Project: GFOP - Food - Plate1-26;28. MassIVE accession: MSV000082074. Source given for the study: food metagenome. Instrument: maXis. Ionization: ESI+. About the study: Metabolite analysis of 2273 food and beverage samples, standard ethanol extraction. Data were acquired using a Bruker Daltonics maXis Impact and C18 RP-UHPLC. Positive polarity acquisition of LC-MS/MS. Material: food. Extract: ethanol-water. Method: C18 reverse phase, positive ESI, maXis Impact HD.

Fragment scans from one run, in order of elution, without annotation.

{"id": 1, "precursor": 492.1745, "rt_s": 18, "productMz": [102.0549, 104.0525, 133.0311, 134.0335, 135.0288, 150.0574, 151.0601, 152.0554], "height": [3.8, 27.5, 38.1, 2.9, 2.2, 100.0, 7.4, 4.8]}

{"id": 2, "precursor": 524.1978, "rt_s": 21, "productMz": [119.0475, 123.0441, 132.1020, 136.0752, 137.0783, 147.0427, 165.0542, 166.0565, 182.0809, 183.0831, 276.1466], "height": [3.5, 15.2, 2.3, 78.0, 10.4, 9.8, 100.0, 10.9, 98.5, 10.8, 2.9]}

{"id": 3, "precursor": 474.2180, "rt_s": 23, "productMz": [85.0293, 86.0958, 97.0286, 127.0372, 132.1015, 133.0611, 133.1034, 134.0409, 163.0390, 287.1094], "height": [2.4, 31.9, 2.5, 2.8, 100.0, 5.7, 4.9, 2.9, 20.5, 2.8]}

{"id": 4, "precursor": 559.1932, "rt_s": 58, "productMz": [146.0596, 159.0909, 188.0702, 189.0733, 205.0969, 206.0993], "height": [10.2, 3.2, 100.0, 12.3, 30.2, 4.1]}

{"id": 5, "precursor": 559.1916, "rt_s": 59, "productMz": [144.0802, 146.0583, 159.0915, 188.0286, 188.0702, 189.0745, 197.0413, 205.0974, 206.1036, 377.0815], "height": [4.9, 7.5, 3.7, 2.4, 100.0, 11.8, 2.2, 28.8, 5.0, 2.4]}

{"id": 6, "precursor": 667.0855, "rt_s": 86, "productMz": [163.0392, 164.0421, 325.0891, 347.0679, 540.0095, 621.9219, 622.0279, 623.0337, 624.0324], "height": [11.7, 2.2, 5.1, 4.2, 4.6, 3.4, 100.0, 15.2, 3.1]}

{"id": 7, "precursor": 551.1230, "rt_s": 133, "productMz": [135.0439, 145.0289, 163.0382, 164.0414, 185.0112, 231.0192, 249.0282, 255.0179, 273.0280, 351.0361, 359.0595, 374.0769, 387.0604, 393.0511, 405.0698, 411.0617, 429.0720, 430.0760], "height": [3.5, 5.8, 100.0, 10.6, 2.5, 2.7, 2.9, 3.0, 4.5, 2.8, 2.6, 4.3, 4.1, 8.1, 4.7, 12.5, 15.5, 3.0]}

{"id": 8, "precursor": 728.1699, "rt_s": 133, "productMz": [163.0386, 164.0420, 355.1021, 374.0753, 377.0841, 378.0881, 585.1129], "height": [45.4, 3.5, 9.2, 3.6, 100.0, 11.2, 2.3]}

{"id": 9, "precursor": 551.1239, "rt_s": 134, "productMz": [135.0434, 145.0269, 163.0383, 164.0422, 195.0921, 213.0062, 249.0275, 255.0148, 273.0281, 374.0735, 387.0601, 393.0462, 405.0741, 411.0598, 412.0615, 423.0820, 429.0709, 430.0717], "height": [8.3, 5.3, 100.0, 7.8, 2.3, 3.1, 3.4, 3.4, 6.9, 4.9, 2.3, 3.6, 4.0, 13.8, 2.5, 2.2, 10.8, 2.9]}

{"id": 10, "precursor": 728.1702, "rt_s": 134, "productMz": [163.0386, 164.0421, 215.0527, 355.1024, 374.0763, 377.0841, 378.0876, 585.1114], "height": [41.9, 4.4, 2.1, 8.0, 3.4, 100.0, 12.7, 2.1]}

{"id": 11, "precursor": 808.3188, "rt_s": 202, "productMz": [145.0608, 179.0491, 189.1274, 207.1366, 247.1136, 264.1391, 274.1044, 308.0871, 350.1433, 367.1688, 368.1705, 369.1665, 421.1795, 453.1161, 496.2105, 497.2165, 538.2139, 541.2245], "height": [46.7, 6.8, 25.5, 16.0, 9.6, 22.1, 10.1, 5.8, 7.0, 100.0, 23.7, 5.6, 18.2, 9.5, 76.2, 19.2, 5.5, 9.3]}

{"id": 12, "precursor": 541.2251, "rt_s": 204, "productMz": [149.0636, 163.0428, 177.0525, 335.0953, 541.2275], "height": [4.0, 3.9, 5.1, 3.9, 100.0]}

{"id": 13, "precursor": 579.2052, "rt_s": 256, "productMz": [123.0434, 135.0786, 161.0949, 163.0385, 164.0402, 177.0526, 333.0799, 447.1657, 579.2043], "height": [1.8, 1.9, 1.7, 12.6, 2.4, 4.7, 4.4, 2.5, 100.0]}

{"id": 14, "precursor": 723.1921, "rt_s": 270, "productMz": [147.0452, 163.0384, 164.0423, 175.0381, 176.0428, 207.0647, 208.0689], "height": [3.4, 51.3, 4.9, 21.4, 2.5, 100.0, 10.8]}

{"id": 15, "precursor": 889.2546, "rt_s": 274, "productMz": [137.0560, 145.0279, 162.0679, 163.0385, 164.0420, 177.0540, 178.0558, 179.0701, 201.0540, 213.0525, 305.0804, 323.0891, 325.1082, 337.1055, 338.1090, 355.1178, 356.1193, 373.1288], "height": [4.2, 9.2, 5.1, 57.4, 4.5, 100.0, 9.6, 7.8, 7.9, 7.3, 7.5, 4.3, 10.9, 22.5, 6.3, 24.1, 6.7, 8.0]}

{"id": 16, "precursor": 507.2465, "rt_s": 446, "productMz": [124.9353, 170.9791, 227.0044, 245.0154, 263.0300, 325.2130, 337.2199, 337.2729, 338.2776, 461.2036, 462.2077, 507.2474], "height": [8.3, 49.3, 6.8, 4.0, 4.3, 3.5, 4.8, 48.7, 10.5, 13.4, 4.8, 100.0]}

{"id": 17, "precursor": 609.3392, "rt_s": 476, "productMz": [467.3729, 607.3239, 609.3405], "height": [2.2, 2.9, 100.0]}

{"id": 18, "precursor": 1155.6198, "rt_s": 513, "productMz": [111.0421, 129.0556, 169.0877, 213.1120, 214.1173, 217.1055, 229.1092, 231.1203, 232.1299, 327.1425, 341.1581, 365.2642, 383.2787, 447.2207], "height": [10.7, 7.5, 5.3, 100.0, 10.1, 31.1, 7.3, 65.7, 15.9, 6.3, 5.1, 6.7, 19.6, 6.6]}

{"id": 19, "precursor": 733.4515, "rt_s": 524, "productMz": [453.2081, 454.2141, 521.3116, 522.3070, 733.4504], "height": [7.9, 5.5, 8.3, 5.4, 100.0]}

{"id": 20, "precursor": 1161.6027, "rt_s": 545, "productMz": [85.0637, 111.0427, 129.0540, 213.1100, 214.1179, 215.1189, 217.1070, 218.1104, 231.1243, 301.1662, 365.2690, 1161.6033], "height": [1.1, 3.4, 2.8, 7.0, 2.4, 1.6, 10.0, 2.3, 5.2, 2.5, 1.1, 100.0]}

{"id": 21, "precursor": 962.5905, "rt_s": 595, "productMz": [681.3461, 682.3445, 683.3610, 684.3600, 736.5324, 737.5424, 799.5312, 962.5908], "height": [5.1, 1.8, 5.0, 1.2, 1.8, 1.3, 1.4, 100.0]}

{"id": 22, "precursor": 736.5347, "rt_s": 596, "productMz": [482.3152, 736.5344], "height": [0.5, 100.0]}

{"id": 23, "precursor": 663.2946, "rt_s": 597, "productMz": [111.0455, 131.0494, 132.0540, 148.9962, 202.9870, 241.0822, 242.0880, 311.1478, 312.1622, 329.1459, 345.1565, 347.1481, 349.1555, 353.1610, 457.2003, 475.2201, 603.2580, 622.0298], "height": [10.6, 100.0, 11.8, 4.8, 4.4, 12.7, 4.5, 6.7, 5.1, 5.8, 12.8, 12.3, 4.6, 5.8, 5.0, 4.4, 5.7, 9.0]}

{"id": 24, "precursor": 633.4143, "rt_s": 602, "productMz": [149.1327, 159.1196, 183.0452, 195.1397, 239.2326, 269.1743, 284.8167, 313.2729, 507.4048, 508.4070, 509.4014], "height": [12.7, 3.9, 6.6, 8.5, 6.3, 4.1, 4.7, 8.3, 100.0, 32.6, 9.6]}

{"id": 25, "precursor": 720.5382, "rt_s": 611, "productMz": [95.0847, 148.9965, 167.0060, 183.0437, 263.2402, 443.2489, 467.2617, 575.5028, 576.5095, 593.4127, 595.4692, 596.4761, 597.4840, 598.4915, 599.5056, 600.4998, 621.4838, 717.4478], "height": [6.7, 72.9, 9.3, 6.3, 10.6, 7.0, 9.1, 100.0, 28.6, 12.4, 27.7, 7.2, 58.0, 17.8, 41.0, 6.7, 11.5, 9.3]}

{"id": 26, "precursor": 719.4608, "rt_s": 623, "productMz": [135.1160, 148.9974, 167.0085, 239.2372, 465.2416, 467.2506, 571.4756, 572.4710, 573.4851, 575.5066, 576.5062, 593.4547, 594.4623, 595.4661, 597.4867, 598.4991, 599.5066, 719.4592], "height": [5.7, 100.0, 5.5, 4.8, 4.4, 4.7, 14.0, 8.3, 9.1, 35.6, 11.6, 27.5, 14.3, 11.6, 22.3, 4.4, 5.9, 38.6]}

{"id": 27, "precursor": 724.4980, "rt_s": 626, "productMz": [95.0852, 148.9970, 167.0093, 263.2356, 337.2685, 443.2539, 467.2533, 575.5017, 576.4996, 595.4697, 597.4850, 598.4846, 599.5031, 600.5032, 601.5231, 721.4729, 722.4865, 724.5017], "height": [5.3, 100.0, 7.3, 5.5, 4.4, 5.2, 15.7, 28.5, 9.8, 13.3, 53.7, 15.0, 43.5, 11.8, 6.8, 14.6, 4.4, 22.7]}

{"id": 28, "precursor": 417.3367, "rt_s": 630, "productMz": [119.0501, 147.0427, 148.0467, 165.0525, 166.0584], "height": [11.0, 100.0, 11.3, 15.8, 5.4]}

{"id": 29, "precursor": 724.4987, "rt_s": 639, "productMz": [95.0851, 148.9973, 167.0075, 263.2356, 467.2551, 573.4847, 575.5040, 576.5058, 595.4656, 596.4720, 597.4846, 598.4904, 599.5027, 600.5084, 601.5157, 721.4753, 722.4768, 724.4955], "height": [4.7, 100.0, 7.1, 6.8, 11.9, 8.8, 20.6, 7.8, 14.4, 6.2, 41.0, 19.3, 22.9, 11.0, 7.3, 24.0, 8.4, 27.8]}

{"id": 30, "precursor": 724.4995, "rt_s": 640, "productMz": [148.9971, 263.2423, 337.2754, 443.2498, 467.2533, 573.4838, 575.5043, 576.5043, 595.4642, 596.4708, 597.4855, 598.4900, 599.5029, 600.5071, 601.5127, 721.4702, 722.4837, 724.4984], "height": [100.0, 6.6, 8.8, 6.5, 8.5, 7.5, 37.8, 7.7, 19.2, 6.5, 60.3, 23.5, 24.4, 11.9, 7.4, 22.9, 8.9, 25.8]}

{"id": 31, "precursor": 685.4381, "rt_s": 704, "productMz": [557.4185, 685.4366], "height": [0.8, 100.0]}

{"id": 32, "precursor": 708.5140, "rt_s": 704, "productMz": [439.2056, 495.2642, 496.2705, 497.2720, 551.1826, 551.3309, 552.3325, 553.3337, 607.2706, 607.3923, 608.3936, 609.3988, 663.4552, 664.4585, 665.4578, 666.4637, 706.5009, 708.5200], "height": [10.0, 58.0, 22.7, 4.0, 2.2, 92.7, 32.4, 4.6, 2.1, 100.0, 45.9, 12.2, 98.6, 49.1, 9.6, 2.3, 2.3, 2.6]}

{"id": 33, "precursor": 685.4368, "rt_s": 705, "productMz": [685.4369], "height": [100.0]}

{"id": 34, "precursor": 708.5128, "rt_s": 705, "productMz": [439.2043, 440.2070, 495.2663, 496.2714, 497.2773, 551.3291, 552.3325, 553.3391, 607.3926, 608.3968, 609.3978, 663.4550, 664.4589, 665.4613, 708.5139], "height": [10.3, 3.1, 59.0, 20.9, 3.2, 89.9, 29.4, 4.3, 100.0, 44.7, 7.9, 92.2, 46.9, 11.6, 4.2]}

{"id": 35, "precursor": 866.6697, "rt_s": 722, "productMz": [615.4942, 863.5361, 864.4878, 866.6712], "height": [1.1, 1.1, 1.0, 100.0]}

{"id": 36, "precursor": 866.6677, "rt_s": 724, "productMz": [863.5167, 866.6707], "height": [2.0, 100.0]}

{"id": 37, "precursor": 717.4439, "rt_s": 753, "productMz": [148.9978, 170.9799, 299.1965, 441.2417, 463.2207, 575.5010, 593.4580, 715.4335, 717.4418], "height": [14.6, 5.7, 8.4, 12.1, 13.3, 5.0, 4.7, 9.1, 100.0]}

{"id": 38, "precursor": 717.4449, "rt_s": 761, "productMz": [148.9963, 170.9786, 299.1939, 441.2398, 442.2459, 463.2198, 593.4681, 715.4495, 717.4460], "height": [14.3, 7.2, 13.5, 10.2, 4.6, 18.7, 9.8, 4.6, 100.0]}

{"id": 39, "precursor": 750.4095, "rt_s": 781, "productMz": [148.9970, 216.9232, 226.9503, 625.5158, 691.4333, 709.3805, 710.3845, 711.3804, 712.3829, 747.4880, 748.4960], "height": [3.0, 2.4, 2.3, 2.0, 6.5, 100.0, 49.6, 55.3, 19.7, 12.8, 5.6]}

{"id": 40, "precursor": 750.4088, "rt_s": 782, "productMz": [148.9976, 216.9211, 691.4348, 692.4313, 709.3821, 710.3828, 711.2899, 711.3810, 712.3841, 713.3887, 747.4891, 748.5007], "height": [2.6, 2.3, 4.8, 2.0, 100.0, 47.7, 2.2, 42.2, 17.6, 2.5, 6.7, 5.6]}

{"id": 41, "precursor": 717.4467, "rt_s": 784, "productMz": [148.9967, 170.9814, 216.9207, 299.1971, 441.2374, 442.2448, 463.2198, 464.2220, 571.4729, 573.4899, 574.4885, 575.5067, 593.4596, 597.4894, 619.4678, 620.4755, 715.4323, 717.4432], "height": [7.5, 5.6, 3.7, 13.9, 11.3, 4.0, 8.0, 4.3, 4.1, 6.5, 5.1, 3.0, 4.9, 5.2, 9.3, 3.9, 5.3, 100.0]}

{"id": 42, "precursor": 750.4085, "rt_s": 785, "productMz": [148.9955, 216.9257, 365.1051, 469.2652, 625.5184, 691.4300, 709.2849, 709.3797, 710.3821, 711.3805, 712.3953, 713.3741, 747.4882, 748.4979], "height": [11.7, 5.9, 4.9, 4.4, 5.4, 10.3, 5.0, 100.0, 53.9, 56.5, 16.3, 6.4, 31.0, 11.5]}

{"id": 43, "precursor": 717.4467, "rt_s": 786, "productMz": [120.9682, 148.9983, 170.9814, 216.9197, 299.1945, 365.1057, 441.2401, 463.2144, 573.4911, 574.4893, 575.5011, 593.4530, 597.4868, 598.4966, 599.4976, 619.4733, 715.4268, 717.4475], "height": [4.4, 10.9, 7.6, 6.8, 9.7, 8.4, 15.2, 12.8, 16.0, 11.8, 7.8, 10.8, 7.5, 5.4, 4.4, 15.6, 7.6, 100.0]}
